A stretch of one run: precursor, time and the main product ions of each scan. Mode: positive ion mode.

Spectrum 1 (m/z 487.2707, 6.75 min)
<peaks>
(97.0652,6.37)
(123.0810,14.87)
(145.1143,6.12)
(170.1652,7.16)
(172.1346,6.23)
(366.1044,7.17)
(462.7888,6.57)
(487.2695,100.00)
</peaks>

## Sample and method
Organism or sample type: Homo sapiens
Acquired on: Q Exactive
Preparation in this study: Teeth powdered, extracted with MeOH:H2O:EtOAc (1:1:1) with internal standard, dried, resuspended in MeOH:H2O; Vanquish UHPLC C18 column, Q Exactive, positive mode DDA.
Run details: material: tooth crown (enamel and dentin); method: C18 LC-MS/MS positive mode DDA, Q Exactive; treatment: no bleaching (control)
Dataset: phase 3 300 human teeth samples
MassIVE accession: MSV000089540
